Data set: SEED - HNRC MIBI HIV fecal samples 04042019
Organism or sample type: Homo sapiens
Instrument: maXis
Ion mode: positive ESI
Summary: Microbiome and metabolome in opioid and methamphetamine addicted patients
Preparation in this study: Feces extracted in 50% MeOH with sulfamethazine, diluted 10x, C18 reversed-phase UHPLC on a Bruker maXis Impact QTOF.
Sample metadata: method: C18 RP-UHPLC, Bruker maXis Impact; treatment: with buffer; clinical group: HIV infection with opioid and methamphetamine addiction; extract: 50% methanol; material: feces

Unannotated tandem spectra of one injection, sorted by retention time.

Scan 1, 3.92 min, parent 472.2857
#Mass;rel_int
80.0532;0.05
86.0952;0.07
89.0578;0.09
102.0630;0.10
110.0687;0.05
120.0798;0.07
124.0788;0.05
129.1013;0.17
133.0852;0.08
152.0689;0.10
159.0923;0.06
166.0847;0.15
199.1790;0.10
217.1355;0.05
230.0763;0.05
251.1038;0.05
285.1671;0.06
286.1574;0.06
309.1360;0.05
344.1672;0.13
345.1788;1.00
346.1837;0.25
356.1686;0.05
470.2645;0.39

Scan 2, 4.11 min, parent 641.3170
#Mass;rel_int
84.0799;0.02
86.0953;0.06
120.0796;0.04
129.1013;0.03
215.1387;0.03
229.1520;0.05
287.1385;0.03
329.1489;0.06
345.1447;1.00
346.1505;0.38
347.1581;0.13
348.1626;0.07
412.2253;0.04
469.2257;0.03
470.2263;0.06
471.2404;0.07
472.2442;0.50
473.2489;0.17
474.2488;0.04
482.2344;0.03
512.2073;0.03
513.2199;0.04
514.2242;0.05
515.2254;0.06
516.2336;0.05
638.3042;0.05
639.3014;0.11
641.3193;0.12

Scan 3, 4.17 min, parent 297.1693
#Mass;rel_int
79.0547;0.09
81.0572;0.08
83.0874;0.18
110.0596;0.31
124.0737;0.45
125.0797;0.25
126.0900;0.49
136.0766;0.32
152.0687;0.09
164.0684;0.32
166.0848;0.31
178.0841;0.07
180.1064;0.10
211.1228;0.41
212.1288;0.22
213.1359;0.10
224.1333;0.09
225.1362;0.29
226.1452;0.10
239.1515;0.07
266.1397;0.08
269.1279;0.30
270.1347;0.23
271.1407;0.26
272.1455;0.13
283.1440;0.21
285.1581;1.00
286.1668;0.10

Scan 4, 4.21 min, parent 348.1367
#Mass;rel_int
124.0762;0.08
136.0750;0.07
148.0744;0.09
150.0354;0.05
152.0521;0.09
161.0713;0.03
163.0303;0.08
166.0851;0.24
177.0457;0.23
178.0348;0.05
178.0513;0.08
180.0473;0.47
198.0589;0.09
205.0404;0.10
223.0529;1.00
224.0565;0.06
225.0499;0.04
229.1296;0.06

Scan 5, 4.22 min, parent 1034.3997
#Mass;rel_int
113.0591;0.32
145.0462;0.04
156.0095;0.05
241.0989;0.05
263.1737;0.04
318.0573;0.03
319.0675;0.03
392.1998;1.00
393.2004;0.25
394.1987;0.05
418.1781;0.05
434.2103;0.17
435.2101;0.06
436.1913;0.12
437.1928;0.04
504.2562;0.03
518.2303;0.25
519.2350;0.09
520.2284;0.04
554.2540;0.49
555.2576;0.15
562.2150;0.05
674.2747;0.05
698.2920;0.03
699.2944;0.03
710.2900;0.05
716.3115;0.10
878.3654;0.04

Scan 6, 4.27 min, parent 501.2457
#Mass;rel_int
120.0803;0.11
157.0979;0.05
175.1186;0.04
194.0808;0.07
240.1326;0.04
241.1328;0.04
268.0629;0.05
307.1284;0.04
345.1441;0.05
375.1473;0.07
378.0985;0.05
501.2446;1.00

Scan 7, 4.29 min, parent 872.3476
#Mass;rel_int
69.0339;0.10
113.0589;0.39
114.0616;0.03
156.0109;0.12
198.0217;0.03
202.1577;0.03
219.1855;0.03
241.0996;0.11
245.1646;0.06
263.1751;0.06
318.0635;0.06
392.1996;1.00
393.2027;0.25
394.1995;0.07
418.1776;0.03
434.2106;0.17
435.2114;0.05
436.1915;0.07
518.2318;0.16
519.2324;0.05
536.2456;0.03
548.2415;0.03
554.2529;0.27
555.2556;0.08
556.2520;0.03
698.2940;0.03
716.3055;0.16
717.3085;0.06

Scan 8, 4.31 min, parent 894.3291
#Mass;rel_int
113.0594;0.01
129.1014;0.01
305.0811;0.02
392.1954;0.01
393.2010;0.01
434.2076;0.01
455.6521;0.01
457.1576;0.01
516.1599;0.01
609.2293;0.01
612.2357;0.08
613.2349;0.03
614.2426;0.01
625.3933;0.01
732.2897;0.01
750.2721;0.01
750.7768;0.02
891.3198;0.01
891.8206;0.01
892.3186;0.01
894.3310;1.00

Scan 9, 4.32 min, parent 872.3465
#Mass;rel_int
69.0341;0.09
113.0592;0.39
114.0626;0.03
120.0804;0.03
156.0111;0.10
202.1582;0.04
237.1945;0.03
241.0991;0.13
245.1639;0.05
263.1757;0.09
318.0631;0.08
392.1999;1.00
393.2036;0.23
394.2002;0.06
418.1790;0.03
434.2095;0.19
435.2132;0.06
436.1899;0.08
518.2309;0.19
519.2347;0.05
548.2445;0.03
554.2526;0.28
555.2573;0.10
556.2554;0.03
580.2318;0.03
716.3038;0.17
717.3076;0.07
718.3082;0.03

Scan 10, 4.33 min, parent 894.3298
#Mass;rel_int
70.0640;0.01
129.1019;0.03
130.1044;0.01
173.1301;0.01
186.1189;0.01
201.1205;0.01
215.1380;0.01
226.1581;0.01
305.0843;0.04
392.1902;0.01
456.1957;0.01
609.2279;0.01
610.2179;0.01
612.2380;0.13
613.2339;0.03
614.2399;0.02
615.2509;0.01
625.3333;0.01
625.3885;0.01
626.3533;0.01
735.2802;0.01
739.2849;0.01
890.4655;0.01
891.3008;0.01
891.4589;0.01
892.3119;0.01
894.3301;1.00

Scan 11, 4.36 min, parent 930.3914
#Mass;rel_int
69.0337;0.09
97.0289;0.03
113.0602;0.35
143.0719;0.03
156.0113;0.06
198.0231;0.03
237.1960;0.03
241.0988;0.09
245.1608;0.04
263.1755;0.04
318.0614;0.06
392.2002;1.00
393.2015;0.20
394.2021;0.07
418.1804;0.05
434.2113;0.20
435.2131;0.07
436.1913;0.09
518.2325;0.18
519.2394;0.05
536.2465;0.03
537.2510;0.03
548.2383;0.03
554.2534;0.43
555.2564;0.13
556.2546;0.05
598.2444;0.03
774.3470;0.06

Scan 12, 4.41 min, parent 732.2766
#Mass;rel_int
113.0579;0.01
371.1621;0.01
392.1988;0.01
456.1930;0.01
516.1494;0.01
576.2343;0.02
577.2417;0.01
609.2278;0.01
612.2346;0.11
613.2388;0.04
614.2415;0.01
669.2491;0.01
669.7493;0.01
729.2687;0.02
729.7712;0.02
730.2697;0.01
732.2766;1.00

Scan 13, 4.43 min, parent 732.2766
#Mass;rel_int
113.0602;0.01
120.0819;0.01
129.1016;0.01
300.0969;0.01
456.1949;0.01
544.1992;0.01
575.2614;0.01
576.2343;0.02
577.2434;0.01
602.2128;0.01
612.2348;0.13
613.2392;0.04
614.2336;0.01
642.2432;0.01
669.2423;0.01
669.7386;0.01
729.2679;0.01
729.7680;0.01
730.2592;0.01
732.2766;1.00

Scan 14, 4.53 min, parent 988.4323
#Mass;rel_int
69.0340;0.05
86.0975;0.04
113.0592;0.41
143.0690;0.07
156.0105;0.07
185.0785;0.04
241.0999;0.09
263.1744;0.06
318.0612;0.04
392.1984;1.00
393.2007;0.28
394.2023;0.08
434.2129;0.11
435.2163;0.04
436.1898;0.12
437.1943;0.04
518.2327;0.25
519.2321;0.06
536.2469;0.06
548.2392;0.04
549.2547;0.04
554.2537;0.60
555.2565;0.18
556.2526;0.07
580.2312;0.03
702.2707;0.04
710.2960;0.05
833.3984;0.04

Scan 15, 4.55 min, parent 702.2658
#Mass;rel_int
86.0965;0.01
129.1031;0.01
238.0685;0.01
458.2054;0.01
546.2270;0.03
547.2264;0.01
570.2189;0.01
572.2042;0.01
612.2369;0.04
613.2435;0.01
614.2419;0.01
699.2435;0.01
699.7620;0.01
700.2756;0.01
702.2670;1.00

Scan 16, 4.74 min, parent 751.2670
#Mass;rel_int
69.0338;0.08
84.0829;0.05
113.0590;0.31
129.0512;0.15
200.1420;0.06
201.1526;0.08
203.0844;0.04
213.0755;0.04
240.1369;0.04
250.1587;0.04
295.0715;0.29
296.0768;0.13
359.0367;0.23
361.0377;0.05
377.0492;0.18
378.0474;0.04
392.2034;0.07
393.1968;0.04
444.1254;0.24
445.1412;0.04
446.1219;0.04
536.2581;0.04
577.2098;0.05
595.2247;1.00
596.2276;0.32
597.2270;0.17
598.2285;0.04
749.4032;0.04

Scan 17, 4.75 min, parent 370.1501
#Mass;rel_int
84.0826;0.06
98.0053;0.82
117.0703;0.11
118.0730;0.06
120.0795;0.31
126.0373;0.15
131.0790;0.07
141.0093;0.06
146.0975;0.06
154.0318;0.58
154.1221;0.05
158.0984;0.06
172.0407;0.09
197.0370;0.12
215.0470;0.12
216.0519;0.06
248.1771;0.06
250.1581;1.00
251.1617;0.18
266.1490;0.08
268.1703;0.21
269.1769;0.05
368.2857;0.14

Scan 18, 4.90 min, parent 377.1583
#Mass;rel_int
91.0538;0.04
98.0053;1.00
99.0085;0.07
116.0147;0.06
117.0705;0.07
120.0795;0.05
126.0367;0.03
146.0961;0.03
154.0307;0.18
155.0266;0.50
156.0287;0.04
158.0931;0.03
172.0414;0.28
173.0434;0.04
185.0719;0.04
203.0832;0.18
211.0532;0.04
229.0634;0.32
230.0665;0.03
250.1588;0.40
251.1598;0.11
268.1680;0.15
269.1716;0.03
285.1937;0.06
300.1369;0.13
301.1428;0.03
328.1324;0.03
347.2098;0.03

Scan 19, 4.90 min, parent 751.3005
#Mass;rel_int
69.0330;0.04
98.0058;0.06
113.0588;0.12
154.0310;0.04
155.0263;0.10
172.0429;0.06
185.0747;0.04
203.0840;0.46
204.0874;0.03
229.0634;0.43
230.0673;0.04
250.1592;0.07
282.1245;0.04
300.1370;1.00
301.1388;0.13
302.1346;0.04
328.1320;0.45
329.1335;0.09
359.0714;0.05
365.1642;0.04
382.1969;0.05
408.1726;0.03
426.1836;0.31
427.1847;0.05
577.2466;0.04
595.2573;0.12
596.2580;0.04
751.3022;0.10

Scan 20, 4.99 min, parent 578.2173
#Mass;rel_int
89.0603;0.03
108.0448;0.04
129.0687;0.03
133.0856;0.04
156.0106;0.12
157.0144;0.03
177.1098;0.05
202.1578;0.05
245.1627;0.06
250.1012;0.26
251.1037;0.05
263.1767;0.04
276.1167;0.10
292.1491;0.28
293.1546;0.07
294.1660;0.04
362.1562;0.09
380.1642;0.15
381.1761;0.04
398.1753;0.05
404.1991;0.05
422.2123;0.14
423.2151;0.11
440.2228;1.00
441.2270;0.37
442.2297;0.06
466.2012;0.14
575.2555;0.06

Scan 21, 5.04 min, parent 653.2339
#Mass;rel_int
67.0573;0.05
69.0342;0.13
84.0796;0.11
98.0080;0.08
113.0588;0.12
114.0638;0.05
143.0470;0.07
181.0462;0.05
181.0999;0.06
197.0913;1.00
198.0946;0.12
225.0875;0.22
226.0899;0.06
245.0034;0.07
250.1020;0.19
250.1580;0.07
253.1939;0.07
268.1717;0.08
278.1615;0.05
294.0898;0.08
295.0940;0.06
475.1503;0.05
479.1772;0.07
497.1860;0.13
505.4674;0.06
622.0345;0.05

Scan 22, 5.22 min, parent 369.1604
#Mass;rel_int
70.9954;0.03
91.0548;0.04
98.0060;0.43
99.0084;0.04
100.0011;0.03
117.0688;0.07
119.0841;0.02
120.0785;0.03
126.0362;0.06
138.0361;0.03
156.0472;1.00
157.0483;0.06
158.0441;0.06
187.0898;0.18
188.0925;0.02
213.0693;0.40
214.0700;0.03
215.0653;0.02
250.1585;0.25
251.1599;0.05
264.1761;0.02
268.1700;0.05
284.1433;0.09
285.1448;0.02
285.1949;0.02
310.1819;0.03
324.1978;0.02
355.2617;0.05

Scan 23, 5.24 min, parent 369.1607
#Mass;rel_int
70.9954;0.02
91.0539;0.03
98.0052;0.42
99.0067;0.02
100.0018;0.02
105.0672;0.01
117.0703;0.05
120.0802;0.02
126.0361;0.05
129.0692;0.03
132.0116;0.02
138.0346;0.03
156.0471;1.00
157.0506;0.08
158.0441;0.04
169.0777;0.01
187.0892;0.17
188.0930;0.02
213.0686;0.33
214.0708;0.03
248.1420;0.01
250.1579;0.18
251.1616;0.04
268.1679;0.04
284.1433;0.08
285.1917;0.02
312.1335;0.02
355.2650;0.03

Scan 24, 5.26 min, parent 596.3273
#Mass;rel_int
129.1006;0.50
143.0840;0.40
180.1015;1.00
184.0749;0.38
439.1845;0.41

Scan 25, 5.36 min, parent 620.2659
#Mass;rel_int
113.0599;0.04
125.9910;0.05
228.0308;0.06
274.9303;0.03
287.9481;0.05
289.9452;0.06
290.9259;0.04
291.9372;0.04
292.9237;0.05
311.9462;0.04
331.9539;0.12
333.9447;0.04
351.9596;0.08
353.9550;0.04
393.9679;0.19
395.9679;0.06
411.9793;0.04
413.9767;0.14
415.9723;0.10
455.9866;0.14
464.2220;0.04
475.9930;0.19
477.9886;0.36
478.9865;0.04
540.0071;1.00
541.0094;0.12
558.0161;0.29
559.0160;0.04

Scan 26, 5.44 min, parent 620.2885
#Mass;rel_int
125.9912;0.03
167.1172;0.77
168.1192;0.10
195.1119;0.34
264.1170;0.14
265.1194;0.04
269.9370;0.06
289.9416;0.06
291.9361;0.03
292.1097;0.04
309.9498;0.03
311.9452;0.05
329.9604;0.05
331.9535;0.10
333.9470;0.03
351.9580;0.07
353.9548;0.04
393.9699;0.22
413.9760;0.12
415.9713;0.10
455.9883;0.18
457.9808;0.06
475.9939;0.21
477.9898;0.35
540.0060;1.00
541.0076;0.08
558.0154;0.26
559.0202;0.03

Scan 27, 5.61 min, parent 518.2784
#Mass;rel_int
161.1315;0.07
262.2486;0.25
395.2278;0.20
396.2296;0.07
411.2238;0.16
412.2179;0.06
413.2363;0.72
414.2418;0.14
429.2329;0.47
430.2357;0.11
431.2456;1.00
432.2543;0.25
435.2450;0.11
437.2612;0.13
447.2405;0.72
448.2435;0.15
449.2549;0.92
450.2660;0.18
465.2541;0.61
466.2510;0.10
467.2657;0.55
468.2712;0.13
493.2425;0.06
495.2592;0.13
499.2990;0.07
501.3178;0.06
515.2991;0.07
515.3600;0.07

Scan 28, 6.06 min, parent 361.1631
#Mass;rel_int
70.9953;0.03
91.0540;0.03
98.0055;0.48
99.0084;0.03
100.0014;0.02
105.0690;0.01
116.0158;0.01
117.0692;0.06
120.0803;0.04
129.0693;0.02
140.0520;1.00
141.0550;0.09
142.0481;0.04
146.0956;0.01
158.0956;0.01
169.0785;0.02
171.0942;0.16
172.0971;0.02
188.0519;0.01
197.0733;0.35
198.0765;0.04
199.0696;0.01
250.1582;0.20
251.1607;0.04
268.1480;0.08
285.1947;0.01
347.1562;0.02

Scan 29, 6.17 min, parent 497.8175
#Mass;rel_int
87.0445;0.14
89.0600;0.72
102.0670;0.13
133.0851;1.00
134.0874;0.11
144.0767;0.17
147.0797;0.45
166.0910;0.15
177.1112;0.48
191.1059;0.17
221.1355;0.14
235.1326;0.11
243.1200;0.11
259.2043;0.17
261.1291;0.12
305.1570;0.27
349.1814;0.29
350.1877;0.10
393.2085;0.43
435.2213;0.11
437.2345;0.54
438.2419;0.10
451.2273;0.20
465.2461;0.10
481.2616;0.57
482.2663;0.16
495.2567;0.31
496.2591;0.13

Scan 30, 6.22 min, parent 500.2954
#Mass;rel_int
80.0553;0.02
89.0585;0.05
133.0853;0.09
144.0739;0.02
147.0789;0.03
177.1079;0.03
191.1045;0.02
221.1360;0.02
233.0717;0.02
261.1289;0.02
277.0970;0.02
305.1585;0.04
313.2728;0.05
316.1860;0.02
347.1734;0.02
349.1844;0.03
393.2120;0.06
437.2341;0.06
451.2311;0.03
457.2285;0.02
465.2411;0.02
481.2621;0.06
482.2610;0.02
495.2641;0.05
496.2668;0.02
497.2869;0.03
498.2857;0.02
500.2946;1.00

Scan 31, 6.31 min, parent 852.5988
#Mass;rel_int
254.2108;0.02
272.2210;0.02
284.1885;0.02
310.1682;0.06
311.1253;0.01
316.1853;1.00
317.1901;0.01
328.1791;0.12
329.1836;0.02
346.1908;0.03
399.2175;0.05
417.2253;0.01
493.4022;0.01
511.4128;0.01
537.3947;0.03
538.3984;0.01
581.3834;0.52
582.3868;0.18
583.3884;0.03
587.3998;0.01
599.3929;0.03
752.5168;0.01
757.4729;0.05
758.4729;0.02

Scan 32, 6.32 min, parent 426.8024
#Mass;rel_int
90.0548;0.46
95.0843;0.06
223.1362;0.13
241.1459;0.16
243.1630;0.06
252.2679;0.35
253.2736;0.05
254.2094;0.07
259.1571;0.17
261.1732;0.08
266.1777;0.46
267.1803;0.11
270.2795;0.12
272.2218;0.11
284.1895;0.84
285.1907;0.12
288.1857;0.05
302.1993;0.76
303.2022;0.13
310.1690;0.57
311.1718;0.11
320.2093;0.16
328.1785;1.00
329.1832;0.16
346.1880;0.21
347.1915;0.07
399.2180;0.10
400.2216;0.05

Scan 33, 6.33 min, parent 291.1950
#Mass;rel_int
81.9971;0.06
95.0853;0.07
109.1019;0.06
109.9908;0.06
112.0366;0.05
123.0116;0.07
128.0016;0.13
142.9901;0.06
184.0613;0.07
223.1346;0.14
225.1498;0.07
239.1283;0.08
241.1456;0.35
243.1584;0.14
254.2063;0.13
259.1569;0.30
261.1723;0.08
264.1638;0.07
266.1777;0.63
267.1778;0.07
268.1527;0.06
270.1722;0.06
277.1729;0.08
282.1750;0.12
284.1882;1.00
285.1903;0.17

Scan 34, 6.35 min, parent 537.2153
#Mass;rel_int
90.0547;0.01
393.1021;0.02
402.1117;0.25
403.1148;0.07
407.1161;0.06
408.1217;0.03
417.1705;0.03
418.1794;0.06
419.1818;0.02
421.1346;0.01
422.1390;0.02
435.1467;0.02
494.1605;1.00
495.1664;0.45
496.1691;0.07
497.1598;0.01
537.2148;0.30

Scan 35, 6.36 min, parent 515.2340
#Mass;rel_int
100.0753;0.08
249.1079;0.26
251.1217;0.43
277.1006;0.58
278.1051;0.14
279.1157;0.15
280.0783;0.14
294.1281;0.30
308.1487;0.08
318.0948;0.11
332.1467;0.13
334.1256;0.12
336.1379;0.09
348.1779;0.17
350.1882;0.11
352.1352;0.09
362.1178;0.54
363.1222;0.17
376.1693;0.47
378.1848;0.15
379.1213;0.27
380.1278;0.28
394.1815;1.00
395.1835;0.29
396.1888;0.11
397.1332;0.10
455.1737;0.11
473.1873;0.08

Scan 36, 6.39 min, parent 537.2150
#Mass;rel_int
192.9548;0.02
316.1812;0.02
393.1004;0.02
402.1116;0.26
403.1192;0.05
407.1171;0.07
408.1155;0.03
415.1589;0.02
418.1758;0.04
422.1426;0.02
440.1167;0.03
449.1984;0.03
494.1603;1.00
495.1672;0.36
496.1652;0.08
535.2053;0.02
535.3281;0.09
537.2136;0.27

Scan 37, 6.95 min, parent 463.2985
#Mass;rel_int
135.1132;0.03
147.1174;0.04
171.0639;0.03
337.1634;0.05
397.2388;0.09
415.2579;0.09
416.2567;0.04
419.2508;0.09
421.2717;0.10
433.2618;0.09
434.2629;0.04
451.2677;0.08
460.2625;0.04
463.3013;1.00

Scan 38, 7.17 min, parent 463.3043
#Mass;rel_int
165.0905;0.08
312.2361;0.07
345.2361;0.24
346.2381;0.05
463.3040;1.00

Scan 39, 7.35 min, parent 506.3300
#Mass;rel_int
140.0508;0.03
171.0975;0.02
181.0300;0.02
197.0727;0.02
203.1416;0.02
208.0413;0.11
209.0443;0.03
248.0737;0.02
470.3068;0.02
488.3185;1.00
489.3225;0.32
490.3180;0.12
491.3237;0.02
503.3366;0.04
504.3441;0.04

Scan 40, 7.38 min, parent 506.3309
#Mass;rel_int
95.0506;0.02
97.1017;0.02
98.0055;0.04
107.0857;0.02
121.0978;0.03
140.0520;0.17
171.0953;0.06
197.0713;0.06
208.0439;0.09
248.0718;0.03
250.1574;0.05
268.1450;0.07
488.3163;1.00
489.3221;0.29
490.3210;0.08
503.3344;0.02
504.3287;0.02
506.3376;0.02

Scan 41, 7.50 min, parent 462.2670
#Mass;rel_int
95.0859;0.03
181.0322;0.02
208.0416;0.33
209.0430;0.09
210.0402;0.02
416.2663;0.02
444.2570;0.74
445.2578;0.27
446.2533;0.06
462.2672;1.00

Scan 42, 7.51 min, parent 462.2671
#Mass;rel_int
153.0391;0.02
208.0418;0.48
209.0451;0.13
248.0663;0.02
250.0492;0.02
416.2650;0.04
444.2566;0.84
445.2601;0.30
446.2587;0.07
462.2666;1.00

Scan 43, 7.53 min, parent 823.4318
#Mass;rel_int
254.2115;0.03
255.2155;0.01
277.2143;0.01
392.2028;0.01
580.2037;0.02
646.4283;0.01
805.4193;0.01
823.4296;1.00

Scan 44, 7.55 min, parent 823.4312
#Mass;rel_int
361.2343;0.02
392.2019;0.02
420.6991;0.01
667.3914;0.01
823.4297;1.00

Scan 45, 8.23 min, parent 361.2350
#Mass;rel_int
249.1103;0.06
361.2353;1.00

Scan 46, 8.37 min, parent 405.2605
#Mass;rel_int
80.9468;0.04
121.1001;0.04
293.1369;0.05
339.2208;0.17
357.2342;0.04
405.2586;1.00

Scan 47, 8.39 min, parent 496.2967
#Mass;rel_int
140.0681;0.04
381.2943;0.04
493.3126;0.25
494.3209;0.11
496.2944;1.00

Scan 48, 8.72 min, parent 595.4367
#Mass;rel_int
81.0738;0.05
95.0843;0.07
131.0871;0.05
166.0932;0.07
175.1073;0.04
187.1089;0.06
213.0480;0.04
217.1197;0.08
223.1690;0.05
273.1443;0.12
279.2299;0.04
316.2006;1.00
317.2012;0.12
318.2103;0.04
557.4617;0.05
595.4334;0.44

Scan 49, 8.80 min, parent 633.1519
#Mass;rel_int
149.0421;0.05
223.0622;0.06
225.0576;0.09
226.0608;0.03
266.9960;0.04
268.9980;0.04
281.0489;0.04
283.0519;0.04
285.0034;0.04
287.0078;0.03
299.0770;0.05
300.0630;0.06
329.2435;0.04
355.0679;0.11
356.0683;0.10
357.0696;0.23
358.0654;0.06
361.0282;0.04
373.0913;0.05
631.3837;0.04
631.4548;0.05
633.1494;1.00

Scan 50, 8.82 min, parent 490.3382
#Mass;rel_int
208.0432;0.16
265.1809;0.06
472.3252;1.00
473.3278;0.32
474.3259;0.12

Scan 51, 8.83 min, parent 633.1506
#Mass;rel_int
73.0459;0.04
123.1168;0.03
223.0665;0.04
224.0638;0.05
225.0444;0.06
266.9984;0.06
285.0091;0.05
287.0092;0.13
299.0633;0.08
300.0627;0.04
301.0613;0.06
355.0732;0.13
356.0681;0.10
357.0682;0.22
358.0686;0.07
359.0298;0.04
361.0266;0.03
372.1024;0.04
373.0926;0.07
431.0875;0.05
633.1519;1.00
